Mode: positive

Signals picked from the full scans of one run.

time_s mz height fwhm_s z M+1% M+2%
1040 587.516 3.6e1 5 - - -
1040 443.334 3.3e1 11 - - -
1040 742.512 2.5e1 5 - - -
1040 250.182 2.0e1 5 - - -
1040 898.781 1.5e1 4 - - -
1041 617.568 5.0e1 3 - - -
1041 557.470 2.2e1 5 - - -
1041 473.355 2.0e1 4 - - -
1041 628.583 4.9e1 4 - - -
1041 537.515 4.8e1 19 - - -
1041 563.524 4.4e1 11 - - -
1041 573.509 4.1e1 5 - - -
1041 546.502 3.8e1 7 - - -
1041 509.483 2.0e1 7 - - -
1041 414.288 1.7e1 5 - - -
1041 424.368 1.5e1 5 - - -
1042 700.646 5.1e1 7 - - -
1042 694.689 4.9e1 4 - - -
1042 522.504 4.8e1 6 - - -
1042 508.486 3.1e1 4 - - -
1042 391.292 2.8e1 5 - - -
1042 705.699 2.6e1 6 - - -
1042 506.460 2.6e1 6 - - -
1042 575.514 3.9e1 3 - - -
1042 539.532 3.5e1 9 - - -
1042 415.303 2.4e1 9 - - -
1042 529.433 2.3e1 6 - - -
1042 685.637 2.1e1 6 - - -
1042 707.488 1.5e1 4 - - -
1042 502.433 1.3e1 4 - - -
1043 603.553 4.3e1 4 - - -
1043 670.626 4.1e1 15 - - -
1043 520.481 3.6e1 15 - - -
1043 514.532 2.1e1 6 - - -
1043 495.476 1.5e1 6 - - -
1043 136.026 1.3e1 9 - - -
1043 588.541 4.6e1 4 - - -
1043 716.662 4.4e1 4 - - -
1043 656.599 3.8e1 12 - - -
1043 671.619 3.5e1 13 - - -
1043 406.339 3.0e1 4 - - -
1043 518.462 2.7e1 6 - - -
1043 599.527 2.7e1 4 - - -
1043 102.090 2.4e1 4 - - -
1043 452.408 2.0e1 7 - - -
1043 504.445 2.0e1 4 - - -
1043 529.445 1.8e1 4 - - -
1043 717.726 1.8e1 7 - - -
1043 147.938 1.3e1 13 - - -
1043 366.320 1.1e1 4 - - -
1044 536.509 5.2e1 6 - - -
1044 623.631 4.5e1 4 - - -
1044 586.522 4.1e1 9 - - -
1044 637.644 4.1e1 4 - - -
1044 570.459 2.4e1 3 - - -
1044 463.398 1.6e1 8 - - -
1044 499.389 1.2e1 4 - - -
1044 540.546 5.1e1 6 - - -
1044 680.702 4.7e1 3 - - -
1044 651.657 4.5e1 20 - - -
1044 572.505 3.8e1 7 - - -
1044 525.509 2.9e1 6 - - -
1044 521.477 2.5e1 16 - - -
1044 494.464 2.5e1 9 - - -
1044 105.958 1.2e1 4 - - -
1044 149.939 9.1e0 5 - - -
1045 649.632 5.0e1 7 - - -
1045 581.574 4.6e1 5 - - -
1045 702.682 3.7e1 3 - - -
1045 401.293 3.5e1 4 - - -
1045 339.347 2.1e1 4 - - -
1045 522.490 3.8e1 2 - - -
1045 429.319 3.3e1 3 - - -
1045 694.499 3.3e1 6 - - -
1045 673.657 2.4e1 5 - - -
1045 226.955 2.0e1 17 - - -
1045 394.345 1.5e1 4 - - -
1045 111.021 9.5e0 4 - - -
1046 509.492 2.3e1 5 - - -
1046 658.626 5.0e1 13 - - -
1046 601.542 4.5e1 4 - - -
1046 765.552 3.9e1 4 - - -
1046 696.660 3.9e1 8 - - -
1046 559.489 3.4e1 9 - - -
1046 399.308 3.1e1 4 - - -
1046 677.530 2.9e1 5 - - -
1046 391.286 2.5e1 3 - - -
1046 755.661 2.0e1 9 - - -
1046 495.461 1.7e1 15 - - -
1047 668.621 4.9e1 5 - - -
1047 813.502 3.6e1 3 - - -
1047 313.244 3.5e1 4 - - -
1047 752.546 2.0e1 4 - - -
1047 754.677 2.0e1 5 - - -
1047 147.936 1.4e1 5 - - -
1047 563.525 5.2e1 5 - - -
1047 535.496 3.9e1 4 - - -
1047 569.590 2.6e1 3 - - -
1048 562.534 5.0e1 11 - - -
1048 385.299 3.0e1 3 - - -
1048 742.512 1.5e1 5 - - -
1048 704.686 5.0e1 4 - - -
1048 649.647 4.4e1 8 - - -
1048 641.563 4.0e1 4 - - -
1048 599.528 3.9e1 10 - - -
1048 643.601 3.8e1 5 - - -
1048 547.499 3.4e1 12 - - -
1048 699.633 2.4e1 3 - - -
1048 540.437 1.9e1 6 - - -
1048 621.425 1.8e1 4 - - -
1048 575.404 1.3e1 5 - - -
1049 484.386 2.1e1 5 - - -
1049 661.476 5.1e1 6 - - -
1049 763.542 3.3e1 5 - - -
1049 707.665 3.0e1 4 - - -
1049 570.483 2.9e1 6 - - -
1049 898.792 2.7e1 3 - - -
1049 556.574 2.5e1 4 - - -
1050 589.540 4.8e1 11 - - -
1050 401.291 4.2e1 9 - - -
1050 534.497 4.2e1 8 - - -
1050 615.557 4.0e1 5 - - -
1050 331.210 1.4e1 7 - - -
1050 690.674 5.1e1 4 - - -
1050 588.548 5.0e1 7 - - -
1050 638.661 4.8e1 4 - - -
1050 512.513 3.7e1 13 - - -
1050 689.661 3.4e1 12 - - -
1050 313.239 3.2e1 7 - - -
1050 664.463 3.1e1 6 - - -
1050 583.607 3.1e1 10 - - -
1050 525.514 2.7e1 3 - - -
1050 273.173 2.3e1 5 - - -
1050 484.484 1.7e1 5 - - -
1051 563.537 4.5e1 4 - - -
1051 663.458 4.4e1 5 - - -
1051 661.634 4.2e1 2 - - -
1051 709.665 2.6e1 4 - - -
1051 515.411 1.6e1 5 - - -
1051 574.525 5.1e1 6 - - -
1051 526.535 5.1e1 9 - - -
1051 617.568 5.0e1 10 - - -
1051 539.531 4.0e1 13 - - -
1051 570.600 3.4e1 8 - - -
1051 573.488 3.2e1 4 - - -
1051 511.503 2.9e1 6 - - -
1051 765.533 2.1e1 3 - - -
1051 738.729 1.8e1 5 - - -
1051 503.435 1.6e1 7 - - -
1052 577.539 4.4e1 3 - - -
1052 657.593 3.9e1 5 - - -
1052 510.498 3.7e1 7 - - -
1052 764.541 3.7e1 4 - - -
1052 357.260 3.4e1 6 - - -
1052 611.627 3.2e1 10 - - -
1052 758.742 2.5e1 7 - - -
1052 542.445 2.1e1 3 - - -
1052 504.458 2.1e1 5 - - -
1052 727.694 1.7e1 6 - - -
1052 847.652 1.5e1 8 - - -
1052 479.433 1.3e1 5 - - -
1052 637.647 5.0e1 4 - - -
1052 524.519 4.6e1 7 - - -
1052 642.579 4.5e1 3 - - -
1052 575.535 4.2e1 12 - - -
1052 629.578 4.1e1 4 - - -
1052 720.703 4.0e1 6 - - -
1052 102.129 3.8e1 38 - - -
1052 546.496 3.7e1 16 - - -
1052 487.373 2.4e1 3 - - -
1052 749.709 1.5e1 6 - - -
1052 366.325 1.4e1 6 - - -
1052 516.456 1.4e1 5 - - -
1053 522.496 4.8e1 8 - - -
1053 702.675 3.9e1 4 - - -
1053 601.542 3.9e1 8 - - -
1053 415.302 2.5e1 4 - - -
1053 464.413 1.5e1 4 - - -
1053 602.564 5.1e1 5 - - -
1053 506.462 2.6e1 6 - - -
1053 533.481 2.6e1 4 - - -
1053 396.341 1.4e1 8 - - -
1054 628.567 3.9e1 6 - - -
1054 525.519 2.2e1 5 - - -
1054 507.464 2.1e1 4 - - -
1054 649.631 5.0e1 5 - - -
1054 537.517 3.4e1 6 - - -
1054 112.090 3.1e1 9 - - -
1054 597.487 2.3e1 3 - - -
1054 473.359 2.2e1 5 - - -
1054 102.093 1.7e1 10 - - -
1055 100.114 4.0e1 3 - - -
1055 643.578 3.7e1 3 - - -
1055 487.367 2.9e1 3 - - -
1055 765.544 2.9e1 3 - - -
1055 898.811 1.3e1 6 - - -
1055 313.234 3.5e1 5 - - -
1055 698.653 2.8e1 3 - - -
1055 457.340 1.6e1 6 - - -
1055 459.334 1.4e1 4 - - -
1056 357.265 4.6e1 4 - - -
1056 565.529 4.5e1 5 - - -
1056 903.731 3.5e1 10 - - -
1056 587.522 3.5e1 11 - - -
1056 573.510 3.4e1 3 - - -
1056 520.490 2.3e1 3 - - -
1056 752.724 2.3e1 3 - - -
1056 406.331 2.1e1 3 - - -
1056 689.528 1.9e1 3 - - -
1056 124.090 1.5e1 6 - - -
1056 273.172 2.6e1 8 - - -
1056 555.569 2.1e1 4 - - -
1056 506.472 1.7e1 4 - - -
1057 628.578 5.2e1 4 - - -
1057 750.523 4.7e1 11 - - -
1057 158.968 4.4e1 11 - - -
1057 401.293 4.0e1 5 - - -
1057 708.494 3.2e1 6 - - -
1057 498.501 2.7e1 10 - - -
1057 697.646 2.6e1 6 - - -
1057 919.708 2.5e1 4 - - -
1057 694.488 2.3e1 3 - - -
1057 920.724 2.1e1 4 - - -
1057 415.294 1.9e1 11 - - -
1057 270.983 1.6e1 4 - - -
1057 147.936 1.2e1 3 - - -
1057 684.629 3.5e1 6 - - -
1057 505.442 2.1e1 3 - - -
1057 331.206 1.5e1 4 - - -
1058 642.591 4.8e1 7 - - -
1058 730.709 3.3e1 6 - - -
1058 615.569 4.1e1 9 - - -
1059 508.476 2.8e1 5 - - -
1059 756.712 2.6e1 6 - - -
1059 662.477 1.2e1 5 - - -
1059 686.649 4.4e1 6 - - -
1059 754.700 2.7e1 3 - - -
1059 507.470 2.3e1 9 - - -
1060 642.583 4.3e1 9 - - -
1060 714.650 3.9e1 5 - - -
1060 598.625 2.9e1 5 - - -
1060 598.521 2.8e1 5 - - -
1060 572.523 2.7e1 4 - - -
1060 487.375 2.6e1 4 - - -
1060 521.479 2.4e1 10 - - -
1060 509.474 2.1e1 3 - - -
1060 763.527 1.8e1 6 - - -
1060 479.424 1.7e1 5 - - -
1060 581.474 1.6e1 4 - - -
1060 553.545 4.8e1 10 - - -
1060 656.595 4.8e1 10 - - -
1060 548.516 4.7e1 9 - - -
1060 629.564 4.6e1 19 - - -
1060 586.527 4.3e1 12 - - -
1060 385.294 3.3e1 7 - - -
1060 708.512 2.4e1 6 - - -
1060 555.578 2.1e1 5 - - -
1061 565.541 4.4e1 6 - - -
1061 357.262 3.6e1 6 - - -
1061 611.521 3.3e1 10 - - -
1061 557.476 3.1e1 4 - - -
1061 520.485 2.9e1 3 - - -
1061 790.615 1.9e1 4 - - -
1061 524.514 4.9e1 11 1 44 -
1061 669.611 4.8e1 8 - - -
1061 904.749 3.0e1 8 - - -
1061 542.560 2.9e1 7 - - -
1061 569.468 2.1e1 4 - - -
1061 529.432 2.1e1 5 - - -
1061 768.710 1.8e1 5 - - -
1062 643.585 4.9e1 10 - - -
1062 522.503 3.9e1 6 - - -
1062 544.490 3.2e1 8 - - -
1062 752.526 2.5e1 9 - - -
1062 556.584 2.3e1 7 - - -
1062 380.340 1.2e1 9 - - -
1062 688.662 5.2e1 4 - - -
1062 629.575 5.0e1 11 - - -
1062 535.490 4.4e1 10 - - -
1062 601.546 4.4e1 5 - - -
1062 510.487 3.4e1 6 - - -
1062 756.732 1.7e1 4 - - -
1063 575.521 5.2e1 12 - - -
1063 563.526 4.7e1 10 - - -
1063 526.537 3.8e1 12 - - -
1063 684.636 3.7e1 5 - - -
1063 537.522 3.7e1 3 - - -
1063 599.535 3.6e1 5 - - -
1063 597.611 3.5e1 7 - - -
1063 561.515 3.4e1 6 - - -
1063 571.491 3.4e1 5 - - -
1063 701.655 3.4e1 8 - - -
1063 534.496 3.2e1 4 - - -
1063 523.504 3.1e1 4 - - -
1063 443.337 2.8e1 8 - - -
1063 406.327 2.7e1 6 - - -
1063 506.454 2.5e1 6 - - -
1063 501.409 2.4e1 4 - - -
1063 498.400 1.8e1 5 - - -
1063 485.387 1.4e1 3 - - -
1063 659.613 4.5e1 6 - - -
1063 545.466 3.4e1 6 - - -
1063 559.491 3.3e1 9 - - -
1063 685.617 2.8e1 6 - - -
1063 492.446 2.3e1 8 - - -
1063 528.554 2.3e1 6 - - -
1063 720.535 1.7e1 4 - - -
1063 366.314 1.7e1 5 - - -
1064 567.561 5.1e1 31 - - -
1064 560.510 4.6e1 7 - - -
1064 673.621 4.3e1 5 - - -
1064 717.681 2.7e1 4 - - -
1064 598.635 2.7e1 4 - - -
1064 217.109 2.2e1 7 - - -
1064 341.263 1.9e1 5 - - -
1064 250.180 1.7e1 8 - - -
1064 500.525 1.7e1 5 - - -
1064 136.023 1.2e1 5 - - -
1064 903.729 3.7e1 4 - - -
1064 695.657 3.7e1 5 - - -
1064 570.588 3.0e1 6 - - -
1064 726.664 2.6e1 4 - - -
1064 273.166 2.1e1 4 - - -
1064 764.528 2.0e1 4 - - -
1064 457.333 1.7e1 4 - - -
1065 574.536 4.8e1 4 - - -
1065 551.527 4.8e1 5 - - -
1065 561.506 4.3e1 6 - - -
1065 539.533 3.7e1 5 - - -
1065 613.533 3.5e1 5 - - -
1065 625.646 3.0e1 3 - - -
1065 498.505 2.7e1 3 - - -
1065 429.321 2.7e1 4 - - -
1065 533.488 2.7e1 4 - - -
1065 898.784 2.6e1 6 - - -
1065 519.461 2.4e1 5 - - -
1065 506.464 2.1e1 6 - - -
1065 410.345 1.9e1 4 - - -
1065 729.594 1.8e1 4 - - -
1065 490.419 1.8e1 4 - - -
1065 905.772 1.4e1 4 - - -
1065 486.501 1.2e1 3 - - -
1065 645.594 5.1e1 11 - - -
1065 658.625 4.8e1 12 - - -
1065 628.572 3.9e1 6 - - -
1065 546.493 3.6e1 10 - - -
1065 683.632 3.4e1 5 - - -
1065 543.462 3.3e1 5 - - -
1065 313.237 2.7e1 7 - - -
1066 645.606 4.7e1 8 - - -
1066 687.655 4.0e1 3 - - -
1066 528.544 2.6e1 9 - - -
1066 527.544 2.5e1 4 - - -
1067 401.291 3.0e1 5 - - -
1067 558.493 2.9e1 4 - - -
1067 406.336 2.4e1 3 - - -
1067 722.671 2.0e1 4 - - -
1067 696.648 4.2e1 5 1 62 -
1067 521.481 3.3e1 4 - - -
1067 735.640 2.1e1 5 - - -
1067 106.087 1.8e1 6 - - -
1067 147.990 1.8e1 6 - - -
1067 768.713 1.5e1 4 - - -
1068 526.528 4.3e1 9 - - -
1068 700.648 4.4e1 4 - - -
1070 328.896 2.9e1 4 - - -
1070 366.813 2.6e1 3 - - -
1070 203.976 1.9e1 3 - - -
1070 158.006 4.7e1 4 - - -
1070 124.961 2.5e1 6 - - -
1070 592.645 1.7e1 3 - - -
1071 159.969 4.3e1 5 - - -
1071 391.788 2.6e1 7 - - -
1072 147.969 2.8e1 4 - - -
1072 446.723 2.6e1 5 - - -
1072 259.890 4.4e1 3 - - -
1073 313.814 4.9e1 3 - - -
1073 396.744 3.7e1 3 - - -
1073 212.888 2.6e1 5 - - -
1073 153.008 1.6e1 3 - - -
1073 329.807 1.2e1 6 - - -
1073 644.603 1.1e1 2 - - -
1073 174.958 3.8e1 4 - - -
1073 217.865 2.2e1 5 - - -
1073 362.801 1.4e1 7 - - -
1074 133.929 4.1e1 4 - - -
1074 223.994 3.7e1 6 1 18 -
1074 160.967 1.8e1 5 - - -
1074 253.844 1.2e1 4 - - -
1074 175.951 1.8e1 4 - - -
1074 456.745 1.6e1 4 - - -
1075 131.969 1.6e1 5 - - -
1075 126.966 3.6e1 6 - - -
1075 420.786 2.5e1 5 - - -
1075 566.722 1.3e1 4 - - -
1075 178.994 1.3e1 4 - - -
1076 127.969 2.0e1 4 - - -
1076 156.970 5.2e1 17 - - -
1076 137.989 3.6e1 7 - - -
1076 139.992 2.7e1 8 - - -
